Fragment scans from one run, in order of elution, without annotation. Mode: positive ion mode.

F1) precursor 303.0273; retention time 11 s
{"mass": [191.9603,200.9725,201.9781,202.9789,214.9962,218.9866,219.9796,220.9846,228.9490,232.9290,233.0000,234.9633,236.9561,240.9567,242.9911,250.9444,261.0059,262.0065,263.0084,278.9761,292.0278,300.9256], "rel": [6,14,11,7,7,33,8,18,7,7,10,10,7,9,8,8,100,25,14,6,7,7]}

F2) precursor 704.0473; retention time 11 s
{"mass": [346.9120,460.8855,573.8314,590.8506,644.0118,645.0081,646.0054,670.0002], "rel": [2,2,2,3,100,21,3,2]}

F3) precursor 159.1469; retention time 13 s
{"mass": [90.9710,98.9148,100.0712,100.9138,101.9730,116.0447,117.9847,119.0193,159.1471], "rel": [16,2,21,2,1,1,2,2,100]}

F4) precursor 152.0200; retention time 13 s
{"mass": [76.0704,77.0747,88.0385,112.0050,128.0168,129.0196,146.0280,152.0188], "rel": [100,8,4,3,4,3,4,19]}

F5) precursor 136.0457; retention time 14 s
{"mass": [76.0709,90.0342,94.0607,118.9165,136.0459], "rel": [2,2,1,2,100]}

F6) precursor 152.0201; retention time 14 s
{"mass": [76.0711,77.0727,128.0161,129.0106,152.0178], "rel": [100,6,3,3,16]}

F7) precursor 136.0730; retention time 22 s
{"mass": [109.0612,112.0707,134.5197,136.0732], "rel": [5,7,9,100]}

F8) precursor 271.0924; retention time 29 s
{"mass": [85.0238,122.0225,133.0468,139.0471,140.0350,140.0507,141.0528,255.0885,269.1505,271.0941], "rel": [3,7,12,100,5,6,3,3,3,24]}

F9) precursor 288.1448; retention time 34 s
{"mass": [85.0260,109.0249,112.0341,116.0690,120.9605,127.0325,153.0332,155.0415,175.1273,186.9648,204.9364,207.0160,210.8996,211.0588,229.0787,230.9528,234.9289,246.0903,254.0120,259.0919,270.2833,288.1448], "rel": [20,6,5,5,12,12,8,5,6,6,6,6,5,6,26,8,5,6,6,5,8,100]}

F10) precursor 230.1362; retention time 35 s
{"mass": [84.0783,85.0257,142.0816,144.0967,150.0530,150.1416,151.0589,151.0848,152.0887,175.0851,184.0967,186.0883,212.0900,213.0705], "rel": [43,42,22,22,100,24,18,34,14,22,21,16,14,19]}

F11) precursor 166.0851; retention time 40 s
{"mass": [110.0302,120.0774,121.0812,131.0443,149.0577,166.0841], "rel": [2,100,5,4,6,51]}

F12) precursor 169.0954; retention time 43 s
{"mass": [95.0125,111.0344,127.9819,141.1187,169.0941], "rel": [4,4,6,4,100]}

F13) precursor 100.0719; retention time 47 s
{"mass": [80.9688,100.0712], "rel": [5,100]}

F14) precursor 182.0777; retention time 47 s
{"mass": [112.9621,140.9439,141.9489,141.9651,154.0282,159.9741,166.8361,182.0779], "rel": [7,6,7,9,11,20,5,100]}

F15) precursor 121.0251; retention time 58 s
{"mass": [93.0713,96.9934,111.0408,121.0255], "rel": [2,5,1,100]}

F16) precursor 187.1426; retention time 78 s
{"mass": [84.9495,86.0912,126.0904,126.1075,127.0374,127.0916,128.1052,129.9480,145.1313,145.9903,147.1092,148.9637,153.0170,159.9673,168.1014,169.1260,170.1385,181.9489,187.1408], "rel": [8,15,6,16,29,13,25,5,70,5,6,4,5,10,5,5,5,10,100]}

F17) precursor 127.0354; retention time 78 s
{"mass": [84.9495,85.9587,99.0391,127.0370], "rel": [5,5,3,100]}

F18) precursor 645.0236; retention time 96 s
{"mass": [211.0580,289.7425,334.9862,348.9181,350.9695,355.9474,365.1579,378.9703,410.8398,417.9601,475.9687,524.8866,561.0858,568.7902,586.9138,631.6896,643.0506], "rel": [100,45,39,39,39,33,37,35,41,53,41,37,43,35,31,35,43]}

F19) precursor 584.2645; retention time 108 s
{"mass": [204.0824,219.1326,249.0763,254.1595,298.1050,306.9677,310.1741,366.1361,367.1465,381.1758,422.2167,444.9510,459.1648,475.0475,487.5421,490.2048,490.9573,494.4050,514.4916,546.9256,558.0144,569.2723], "rel": [70,97,23,26,27,24,26,75,31,50,47,28,30,27,27,24,24,42,24,100,38,23]}

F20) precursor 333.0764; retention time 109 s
{"mass": [135.0638,141.0099,142.0096,149.0571,165.0500,169.0044,170.9821,201.0010,201.0318,202.0485,231.9745,245.9421,252.9702,290.1075,304.0263,309.0146,314.2020], "rel": [6,17,14,100,5,48,6,5,42,10,6,7,7,7,5,6,5]}

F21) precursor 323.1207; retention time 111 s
{"mass": [151.0384,164.9209,210.0721,259.0651,271.1302,273.0231,278.0946,281.9125,295.9074,304.1734,306.0867,323.1252], "rel": [7,15,6,10,5,11,6,5,5,8,9,100]}

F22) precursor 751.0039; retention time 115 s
{"mass": [187.0659,196.0892,225.0922,286.1416,318.8429,337.1079,343.1115,349.1287,400.1830,415.1690,430.1951,484.0767,545.2588,604.8691,613.6348,613.9673,626.4370,632.3812,688.6466,740.8978,745.3246,751.0048], "rel": [13,6,7,18,8,9,9,9,7,7,9,7,7,7,9,7,7,8,8,9,7,100]}

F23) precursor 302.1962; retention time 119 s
{"mass": [85.0237,95.0883,101.0617,102.0518,107.0458,125.0550,130.0502,143.0648,146.0584,151.1478,160.0691,161.0803,163.0540,185.0490,199.0950,218.0150,225.1119,227.0921,229.0707,241.0294,245.0987,302.1955], "rel": [4,3,3,3,3,8,4,5,3,3,3,4,3,4,5,3,3,7,4,3,3,100]}

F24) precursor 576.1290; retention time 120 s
{"mass": [174.0219,180.0645,192.0359,210.0432,218.0112,228.0516,235.9970,236.0231,254.0336,272.0421,327.1012,345.1071,346.1110,353.0899,371.0900,397.0701,398.0764,399.0775,415.0818,416.0829,417.0838,433.0882], "rel": [5,6,4,7,4,3,3,17,15,4,8,5,3,3,5,41,9,3,100,18,4,2]}

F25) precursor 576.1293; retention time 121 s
{"mass": [180.0647,192.0326,210.0445,218.0126,236.0215,254.0336,255.0339,272.0458,327.1006,328.1064,345.1074,371.0934,383.0804,397.0724,398.0755,399.0829,415.0825,416.0854,417.0863,438.1012], "rel": [3,7,5,8,11,24,3,4,4,5,4,4,2,42,9,3,100,24,3,2]}

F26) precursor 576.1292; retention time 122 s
{"mass": [180.0639,192.0322,210.0452,218.0122,236.0234,254.0323,272.0443,327.1061,353.0798,371.0858,397.0725,398.0769,415.0822,416.0838,417.0859,438.0926], "rel": [5,9,3,5,8,17,3,8,2,4,40,8,100,18,4,3]}

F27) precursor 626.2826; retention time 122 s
{"mass": [180.0645,383.1927,413.9709,469.7243,478.9936,483.7016,541.0103,553.2567,554.2717,622.0311,622.9563,623.0309,623.3354,624.0351,626.2850], "rel": [5,3,2,2,3,2,4,2,3,7,2,100,2,24,35]}

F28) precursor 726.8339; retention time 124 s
{"mass": [171.0773,180.0541,249.0704,301.1221,345.1392,347.1352,356.1239,422.2379,468.1730,540.1064,544.9998,546.0581,546.2334,547.1937,548.1479,550.0937,554.7690,612.3016,622.2051,690.9849,724.6713,726.8337], "rel": [9,7,6,8,8,7,6,8,7,8,6,6,6,11,6,7,8,8,7,7,7,100]}

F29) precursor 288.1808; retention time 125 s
{"mass": [85.0229,85.0596,86.0921,123.0392,190.1200,199.9775,200.9797,211.1394,213.1250,227.0103,229.1030,237.8576,288.1804], "rel": [6,19,6,5,5,5,4,7,6,4,11,7,100]}

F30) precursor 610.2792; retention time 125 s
{"mass": [85.0265,193.0450,199.0497,365.1258,366.1418,372.6571,377.1582,392.2102,458.6832,504.2414,507.2419,508.9286,521.4976,524.7482,552.7554,561.2517,562.4772,577.6772,595.7872,596.2911,601.2711,610.2818], "rel": [8,8,10,8,11,8,8,10,10,10,8,8,9,24,10,15,11,8,11,8,11,100]}

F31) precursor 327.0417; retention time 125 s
{"mass": [133.0754,137.0591,150.0524,152.9708,176.0571,213.1173,232.0181,234.0472,260.0234,261.0333,262.0410,263.9876,267.0237,267.0886,280.0320,281.9858,295.0226,296.0158,308.0265,309.0279,310.0231,327.0399], "rel": [13,13,33,15,10,10,14,10,24,29,13,18,16,18,38,10,29,14,100,29,16,65]}

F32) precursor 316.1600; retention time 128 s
{"mass": [105.0292,106.0347,116.0605,137.0556,138.0642,149.0575,155.0735,155.8724,157.0115,158.1146,177.0346,185.0547,196.9636,197.1285,255.0900,256.0892,256.9860,287.1396,289.0945,292.0345,300.0198,314.1606], "rel": [19,5,5,13,6,100,16,8,7,8,6,8,5,6,5,5,6,5,5,5,6,6]}

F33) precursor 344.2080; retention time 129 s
{"mass": [76.0155,82.0616,84.0734,85.0238,109.0643,111.1236,147.0801,163.0729,164.9241,165.0851,180.1147,183.0979,200.0358,225.1429,230.9646,267.1137,316.1209,325.0561,327.1651,328.1218,342.2358,344.2076], "rel": [4,4,4,24,5,5,5,19,5,7,6,4,4,7,4,4,4,4,4,4,7,100]}

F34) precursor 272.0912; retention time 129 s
{"mass": [97.0966,106.0349,129.0882,152.0279,156.9845,157.0772,184.0820,202.0732,213.1071,238.1130,241.1228,256.1223,272.0950], "rel": [7,6,6,13,8,12,5,4,5,7,11,5,100]}

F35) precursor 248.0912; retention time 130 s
{"mass": [83.0523,84.0406,91.0505,102.0490,122.0236,130.0470,131.0539,136.0429,136.0730,137.0750,146.0233,151.1104,164.0304,188.0957,213.1084,219.1198,220.0852,223.0661,225.0414,246.1772], "rel": [7,46,25,5,7,100,5,5,88,20,4,6,5,4,5,9,3,4,6,5]}

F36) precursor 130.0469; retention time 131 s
{"mass": [83.0507,84.0393,85.0426,102.0512,111.0665,130.0471], "rel": [2,58,2,1,1,100]}

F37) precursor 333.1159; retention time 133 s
{"mass": [137.0562,141.0625,149.0308,149.0588,150.0617,155.0684,225.0670,236.0703,238.0526,252.7953,253.0525,253.0985,257.0125,263.1005,265.0970,275.1104,287.1180,297.1560,303.0797,326.1806,330.1021,333.1168], "rel": [1,1,1,31,4,1,1,2,1,2,2,1,1,1,1,11,1,1,1,2,1,100]}

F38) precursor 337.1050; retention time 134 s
{"mass": [99.0013,113.0170,131.0244,159.0284,162.0536,163.0567,170.9742,185.0717,187.0074,199.0956,204.0540,216.8575,233.1003,233.1306,235.1379,244.0718,255.0650,275.0519,316.1853,319.1593,335.1204,337.1062], "rel": [2,4,2,4,63,3,2,2,2,1,2,2,2,2,2,2,2,2,2,2,5,100]}

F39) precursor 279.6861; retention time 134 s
{"mass": [120.0630,141.0859,149.0215,183.1525,191.0151,202.0825,206.1500,208.0678,215.7493,225.1120,234.1126,239.2195,259.0439,260.0889,271.1116], "rel": [26,22,29,37,28,29,100,41,40,50,21,33,33,23,28]}

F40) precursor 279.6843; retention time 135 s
{"mass": [84.0747,113.0564,122.0349,137.0587,138.0527,145.0135,156.0753,164.0628,166.0868,173.0800,183.1488,191.0769,196.1533,206.1514,208.9069,213.9313,240.1715,262.9925,278.1061], "rel": [100,53,60,49,53,47,53,51,43,49,98,68,60,60,62,34,43,45,75]}

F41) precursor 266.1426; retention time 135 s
{"mass": [85.0243,91.0500,105.0293,107.0364,121.0838,123.0409,130.0462,131.0512,136.0713,144.1016,147.0779,163.0056,169.0548,181.0139,182.0824,186.0533,191.1196,199.0251,207.0647,208.0671,248.0975,266.1392], "rel": [20,2,4,1,1,2,17,1,5,3,4,2,3,2,2,1,1,2,30,6,3,100]}

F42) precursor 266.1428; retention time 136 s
{"mass": [84.0428,85.0240,91.0462,101.0672,116.0659,129.0607,130.0476,131.0484,136.0740,137.0770,147.0734,163.0078,181.0162,196.0950,201.0647,207.0622,213.0421,247.0780,247.1096,248.0924,262.9897,266.1393], "rel": [3,21,2,2,2,10,27,4,6,3,4,2,4,2,2,13,2,3,6,7,2,100]}

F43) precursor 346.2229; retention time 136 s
{"mass": [91.0504,119.0865,141.0156,149.0937,162.0535,168.1052,169.0464,169.0823,179.1875,187.0670,201.1175,211.0680,211.0889,216.1347,227.1214,240.1349,264.9915,270.1158,280.9953,312.1846,319.0685,346.2238], "rel": [8,7,7,8,8,8,8,8,7,6,7,7,7,9,6,7,8,7,7,7,9,100]}

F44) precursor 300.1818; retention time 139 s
{"mass": [84.0747,90.9443,111.0700,121.0613,139.0550,139.0717,145.0507,155.1087,156.0764,157.1356,162.0134,179.0392,185.0699,197.0300,223.0955,232.1156,238.0925,241.1082,249.1776,284.1468,286.0282,300.1805], "rel": [6,4,4,4,4,3,4,5,4,3,3,4,3,3,10,4,4,4,4,4,3,100]}

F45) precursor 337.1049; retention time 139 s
{"mass": [85.0250,135.0390,137.0549,139.0396,143.0498,143.1043,153.0567,162.0512,163.0832,179.0721,197.0785,217.1963,221.0787,225.0823,228.0866,261.0726,281.1046,284.1467,285.7123,321.2245,332.9467,337.1045], "rel": [5,1,2,2,2,1,2,2,2,4,2,2,2,2,1,2,3,1,2,1,2,100]}

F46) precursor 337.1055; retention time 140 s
{"mass": [85.0256,130.0470,137.0580,163.0770,170.0564,197.0851,199.1287,211.1531,213.0765,249.0801,250.9378,259.0863,264.0280,267.1581,273.0757,275.1228,290.2094,315.1542,317.1384,319.2941,335.1261,337.1064], "rel": [2,2,4,2,1,3,2,2,2,2,1,1,2,1,2,2,1,1,1,2,2,100]}

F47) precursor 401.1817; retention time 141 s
{"mass": [95.0826,113.0575,119.0832,123.0767,125.0914,135.1138,141.0096,147.1130,149.0929,151.1456,161.1300,165.1299,189.1257,190.1273,207.1373,208.1424,223.0958,225.1053,226.1064,227.1287,316.0905,399.1224], "rel": [8,5,3,17,3,7,3,5,20,3,10,6,14,3,100,9,5,3,3,3,2,3]}

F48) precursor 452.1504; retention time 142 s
{"mass": [136.0749,149.0817,152.0877,165.0956,242.1239,257.1463,271.1626,282.1530,285.1427,286.1469,299.1574,300.1656,301.1702,302.1477,302.1696,331.1307,332.1328,452.1505], "rel": [1,3,14,5,2,3,2,1,39,5,5,65,11,2,2,21,5,100]}

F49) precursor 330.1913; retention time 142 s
{"mass": [79.0488,85.0233,123.0787,124.0795,149.0578,150.0905,151.0737,154.0885,155.0875,169.0851,171.0799,225.1112,253.1074,256.1208,258.1436,285.1397,297.1382,298.1451,315.1009,316.1084,328.0717,330.1918], "rel": [2,3,9,2,8,2,9,7,2,5,2,2,5,2,2,2,2,2,3,6,2,100]}

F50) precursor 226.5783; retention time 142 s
{"mass": [75.0077,76.0167,104.9963,120.0077,120.0785,121.0142,122.0237,123.0297,136.0725,149.0702,150.0886,151.0819,152.0855,152.9890,153.9971,165.0977,166.0669,167.0706,168.0998,181.0386,182.0439,183.0470], "rel": [3,5,7,12,10,6,20,11,3,4,19,6,10,11,5,3,100,4,9,15,31,4]}

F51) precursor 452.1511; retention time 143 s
{"mass": [136.0693,149.0796,152.0878,165.0947,257.1458,269.1428,282.1575,285.1426,286.1471,299.1573,300.1666,301.1671,331.1306,332.1335,333.1301,452.1506], "rel": [1,2,13,5,1,2,1,29,5,5,63,10,13,4,1,100]}

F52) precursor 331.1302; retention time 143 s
{"mass": [103.0377,123.0760,133.0609,141.0152,149.0578,150.0880,151.0705,151.0886,154.0912,155.0819,209.1461,226.1682,253.1134,271.1271,272.1229,274.0605,301.1605,315.1028,316.0986,329.1132,329.2061,331.1304], "rel": [4,5,6,4,42,4,8,6,5,5,5,4,9,4,4,5,4,5,7,6,4,100]}

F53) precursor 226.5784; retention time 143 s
{"mass": [76.0193,88.0310,120.0078,120.0770,121.0136,122.0240,123.0322,137.0651,149.0815,150.0881,151.0936,152.0864,152.9869,154.0269,155.0340,165.0945,166.0678,168.0979,181.0384,182.0456,183.0501,184.0400], "rel": [4,9,7,7,4,20,21,4,4,35,6,11,6,4,5,4,100,10,12,35,4,5]}

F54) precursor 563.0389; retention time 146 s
{"mass": [271.0320,288.0828,292.9423,293.0143,293.0958,293.1530,294.0183,295.0087,295.1035,295.1577,311.0283,338.1146], "rel": [3,3,2,100,5,3,13,10,2,2,5,2]}

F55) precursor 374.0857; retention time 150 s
{"mass": [89.0520,149.0563,158.0484,179.0365,179.9904,181.1284,187.0860,190.0581,197.1199,198.0512,199.0232,199.0495,202.0458,215.1293,232.0255,233.1897,243.1133,263.1098,299.0930,315.1180,358.1602,374.0868], "rel": [4,12,3,3,6,3,3,3,5,100,16,6,3,3,3,3,2,3,2,3,3,49]}

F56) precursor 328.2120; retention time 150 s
{"mass": [85.0260,116.0671,121.0980,131.0743,137.0931,169.1197,171.1152,198.0686,207.1422,245.1495,267.0876,267.1266,269.1427,278.0735,288.1409,290.0732,291.1911,308.0263,310.2132,324.9194,326.1962,328.2114], "rel": [4,4,13,5,5,4,4,4,4,4,5,4,5,4,4,4,7,4,6,6,7,100]}

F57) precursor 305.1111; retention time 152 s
{"mass": [123.0520,129.0680,130.0608,131.0660,135.0753,137.0653,140.9973,162.1305,169.0577,174.0650,175.0873,189.1077,229.0175,231.0957,234.0747,248.0348,287.0777,288.0887,303.1435,303.1716,303.2092,305.1147], "rel": [8,5,15,11,7,6,7,7,9,5,5,5,5,5,5,5,8,9,11,6,6,100]}

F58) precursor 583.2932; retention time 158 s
{"mass": [122.0204,187.0748,219.1062,235.1342,285.1430,299.1438,300.1626,337.1027,390.0351,405.2480,405.6591,406.2388,442.0381,447.2238,525.3200,557.9561,558.0189,560.9809,565.1979,581.2563,581.7245,583.2930], "rel": [3,3,3,3,4,3,6,4,3,6,3,8,4,3,5,3,3,3,3,4,4,100]}

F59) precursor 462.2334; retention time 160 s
{"mass": [85.0241,131.0822,151.0141,159.0286,199.1463,227.1290,228.1465,233.1709,249.1484,253.1052,286.2014,287.1265,287.2089,288.1307,288.1730,296.1102,315.1257,327.1914,343.1884,401.0925,448.2149,462.2318], "rel": [4,3,2,2,3,14,2,3,2,3,65,7,8,4,2,4,2,3,3,2,3,100]}

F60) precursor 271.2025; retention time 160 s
{"mass": [84.0779,85.0230,101.0646,125.1004,129.0620,130.0451,130.0841,131.0487,135.0002,147.0727,147.1109,153.0861,161.1290,183.0799,208.1865,209.1745,210.0729,213.1024,214.0287,231.1417,240.1320,271.2062], "rel": [10,18,8,10,22,27,10,8,10,100,15,8,11,8,7,7,8,18,8,7,8,14]}

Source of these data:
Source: Homo sapiens
Acquired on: maXis
Run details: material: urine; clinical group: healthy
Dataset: DrugMetabolism
Accession: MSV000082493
